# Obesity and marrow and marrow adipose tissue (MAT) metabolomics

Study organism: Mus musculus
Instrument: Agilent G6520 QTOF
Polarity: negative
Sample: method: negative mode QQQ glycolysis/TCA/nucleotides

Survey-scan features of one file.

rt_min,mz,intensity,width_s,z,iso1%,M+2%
30.64,253.021,1.3e3,7,-,-,-
30.64,297.825,1.1e3,77,-,-,-
30.66,284.271,1.6e3,120,-,-,-
30.66,249.976,1.0e3,8,-,-,-
30.66,485.268,8.0e2,65,-,-,-
30.66,338.897,7.8e2,10,-,-,-
30.68,285.102,1.1e3,52,-,-,-
30.68,449.292,8.7e2,58,-,-,-
30.68,309.105,8.6e2,16,-,-,-
30.68,193.058,8.2e2,6,-,-,-
30.69,331.099,1.2e3,6,-,-,-
30.69,445.239,8.3e2,14,-,-,-
30.69,299.822,8.2e2,91,-,-,-
30.69,637.348,7.7e2,32,-,-,-
30.71,255.825,1.7e3,130,-,-,-
30.73,661.372,8.5e2,46,-,-,-
30.74,209.065,1.2e3,25,-,-,-
30.76,390.131,8.1e2,53,-,-,-
30.76,488.962,7.7e2,23,-,-,-
30.78,262.064,7.6e2,7,-,-,-
30.79,671.335,8.5e2,28,1,55,-
30.81,673.348,8.9e2,21,-,-,-
30.81,418.236,7.8e2,38,-,-,-
30.83,529.297,1.3e3,14,1,55,64
30.83,472.248,1.2e3,43,-,-,-
30.83,365.029,8.1e2,9,-,-,-
30.83,195.034,7.7e2,20,-,-,-
30.84,265.150,1.0e3,90,-,-,-
30.84,195.038,9.0e2,33,-,-,-
30.84,199.807,7.9e2,53,-,-,-
30.88,325.185,1.3e3,51,-,-,-
30.88,473.274,9.8e2,12,-,-,-
30.88,474.258,8.9e2,9,-,-,-
30.88,270.938,8.0e2,23,-,-,-
30.89,250.987,1.4e3,8,-,-,-
30.89,317.097,9.4e2,19,-,-,-
30.89,445.234,7.9e2,10,-,-,-
30.91,259.924,1.4e3,84,-,-,-
30.91,209.068,1.3e3,30,-,-,-
30.91,394.981,9.6e2,8,-,-,-
30.91,291.103,8.6e2,17,-,-,-
30.91,505.278,8.5e2,24,-,-,-
30.93,463.272,1.5e3,49,-,-,-
30.93,290.907,1.3e3,10,-,-,-
30.93,193.058,9.1e2,17,-,-,-
30.93,233.060,8.6e2,12,-,-,-
30.94,356.997,1.2e3,27,-,-,-
30.96,513.298,1.1e3,11,-,-,-
30.96,447.263,8.3e2,9,-,-,-
30.99,276.053,1.3e3,11,-,-,-
30.99,250.049,1.0e3,8,-,-,-
30.99,530.313,8.7e2,5,-,-,-
31.01,473.268,9.5e2,21,-,-,-
31.01,372.134,7.6e2,6,-,-,-
31.04,335.906,1.2e3,75,-,-,-
31.04,288.072,1.0e3,7,-,-,-
31.04,252.979,8.2e2,7,-,-,-
31.06,191.022,1.1e3,62,-,-,-
31.06,250.039,9.4e2,11,-,-,-
31.07,517.281,1.2e3,39,-,-,-
31.07,275.108,1.2e3,38,-,-,-
31.07,463.273,1.2e3,43,-,-,-
31.07,502.260,1.1e3,27,-,-,-
31.07,199.806,9.2e2,17,-,-,-
31.09,230.988,1.2e3,130,-,-,-
31.09,317.091,9.1e2,13,-,-,-
31.09,446.244,8.4e2,14,-,-,-
31.11,488.275,1.3e3,13,-,-,-
31.11,263.058,1.0e3,39,-,-,-
31.11,309.104,8.7e2,35,-,-,-
31.11,531.300,8.3e2,24,-,-,-
31.14,488.282,1.6e3,36,-,-,-
31.14,331.104,1.1e3,41,-,-,-
31.14,530.310,9.7e2,32,-,-,-
31.14,272.888,9.3e2,9,-,-,-
31.16,253.020,1.2e3,10,-,-,-
31.19,389.120,9.7e2,9,-,-,-
31.19,329.927,9.4e2,191,-,-,-
31.21,490.278,8.6e2,28,-,-,-
31.21,331.925,7.6e2,24,-,-,-
31.22,171.140,9.0e2,50,-,-,-
31.22,505.281,8.5e2,24,-,-,-
31.22,262.070,7.7e2,51,-,-,-
31.24,502.266,9.3e2,11,-,-,-
31.24,199.807,9.2e2,30,-,-,-
31.29,504.287,9.3e2,14,-,-,-
31.31,330.976,1.8e3,44,-,-,-
31.31,340.036,7.7e2,18,-,-,-
31.32,194.911,1.1e3,32,-,-,-
31.32,317.095,8.6e2,33,-,-,-
31.34,134.895,1.8e3,201,-,-,-
31.36,289.912,1.8e3,106,-,-,-
31.36,253.017,1.3e3,8,-,-,-
31.37,338.900,1.1e3,101,-,-,-
31.37,462.273,9.0e2,22,-,-,-
31.37,294.895,8.5e2,42,-,-,-
31.39,341.036,1.2e3,41,-,-,-
31.39,280.988,9.9e2,13,-,-,-
31.39,346.094,8.1e2,25,-,-,-
31.39,390.133,7.8e2,44,-,-,-
31.41,285.104,1.3e3,12,-,-,-
31.41,250.042,1.1e3,23,-,-,-
31.41,275.106,8.6e2,19,-,-,-
31.42,249.977,1.7e3,44,-,-,-
31.42,389.125,1.1e3,20,-,-,-
31.44,472.256,9.6e2,6,-,-,-
31.46,442.876,8.8e2,11,-,-,-
31.46,136.892,7.7e2,114,-,-,-
31.47,370.876,1.1e3,5,-,-,-
31.47,171.141,1.0e3,15,-,-,-
31.47,309.104,9.7e2,26,-,-,-
31.49,727.364,9.0e2,79,-,-,-
31.51,212.932,1.5e3,136,-,-,-
31.51,276.054,1.3e3,31,-,-,-
31.51,275.112,9.0e2,11,-,-,-
31.51,517.290,8.1e2,8,-,-,-
31.52,291.100,8.5e2,47,-,-,-
31.52,504.283,8.4e2,26,-,-,-
31.56,490.286,7.9e2,25,-,-,-
31.57,517.280,9.4e2,21,-,-,-
31.57,502.260,8.8e2,26,-,-,-
31.57,251.035,7.9e2,15,-,-,-
31.59,529.293,1.4e3,43,-,-,-
31.61,389.131,1.0e3,8,-,-,-
31.62,472.247,8.7e2,10,-,-,-
31.64,230.991,1.0e3,20,-,-,-
31.66,326.028,1.2e3,43,-,-,-
31.66,285.104,9.9e2,12,-,-,-
31.66,195.037,9.5e2,68,-,-,-
31.69,356.998,1.2e3,61,-,-,-
31.69,263.057,1.1e3,37,-,-,-
31.70,297.033,1.1e3,86,-,-,-
31.72,622.328,1.3e3,45,-,-,-
31.75,250.044,1.1e3,12,-,-,-
31.77,156.948,7.7e2,56,-,-,-
31.79,337.902,1.4e3,69,-,-,-
31.79,136.938,1.0e3,112,-,-,-
31.80,326.024,1.3e3,37,-,-,-
31.82,531.294,9.0e2,36,-,-,-
31.82,155.949,8.7e2,29,-,-,-
31.84,313.912,1.4e3,35,-,-,-
31.84,331.924,8.0e2,12,-,-,-
31.87,290.910,1.7e3,190,-,-,-
31.90,209.067,1.2e3,80,-,-,-
31.90,304.067,1.2e3,71,-,-,-
31.90,517.284,1.0e3,36,-,-,-
31.92,208.074,1.6e3,114,-,-,-
31.92,370.872,1.2e3,37,-,-,-
31.92,281.251,1.1e3,96,-,-,-
31.92,334.146,7.9e2,19,-,-,-
31.94,208.072,1.3e3,12,-,-,-
31.94,389.129,9.8e2,7,-,-,-
31.95,297.826,9.5e2,73,-,-,-
31.97,335.907,1.2e3,36,-,-,-
31.97,463.269,1.1e3,18,-,-,-
31.97,502.267,9.3e2,21,-,-,-
31.97,346.097,8.0e2,30,-,-,-
31.97,260.922,7.7e2,79,-,-,-
31.99,249.978,1.7e3,28,-,-,-
31.99,472.249,1.0e3,35,-,-,-
31.99,280.988,8.3e2,9,-,-,-
31.99,330.088,8.2e2,14,-,-,-
32.00,444.239,8.7e2,8,-,-,-
32.00,442.870,7.6e2,32,-,-,-
32.02,313.912,1.3e3,130,-,-,-
32.02,250.046,1.1e3,12,-,-,-
32.04,293.894,8.7e2,76,-,-,-
32.04,415.185,8.7e2,7,-,-,-
32.05,503.282,1.4e3,6,-,-,-
32.05,530.312,1.0e3,25,-,-,-
32.05,221.845,8.7e2,53,-,-,-
32.05,293.181,7.8e2,47,-,-,-
32.07,288.071,1.3e3,40,-,-,-
32.07,171.139,7.7e2,17,-,-,-
32.09,253.023,1.4e3,10,-,-,-
32.10,275.109,1.3e3,30,-,-,-
32.12,325.186,1.2e3,53,-,-,-
32.14,444.246,7.7e2,6,-,-,-
32.15,199.807,9.9e2,37,-,-,-
32.15,671.337,7.7e2,90,-,-,-
32.17,330.979,1.8e3,46,-,-,-
32.17,529.294,1.2e3,52,-,-,-
32.19,347.089,1.2e3,6,-,-,-
32.19,293.891,8.7e2,8,-,-,-
32.20,230.989,1.0e3,28,-,-,-
32.20,444.978,1.0e3,143,-,-,-
32.20,128.037,9.1e2,13,-,-,-
32.20,331.924,8.7e2,20,-,-,-
32.22,433.298,1.4e3,86,-,-,-
32.22,285.102,1.1e3,33,-,-,-
32.24,515.285,1.1e3,33,-,-,-
32.24,250.044,1.0e3,7,-,-,-
32.25,263.058,1.2e3,5,-,-,-
32.25,198.957,1.1e3,123,-,-,-
32.27,370.872,1.3e3,81,-,-,-
32.27,326.022,1.1e3,17,-,-,-
32.29,195.813,1.5e3,127,-,-,-
32.29,177.042,1.3e3,117,-,-,-
32.29,337.905,9.5e2,6,-,-,-
32.29,502.259,8.6e2,7,-,-,-
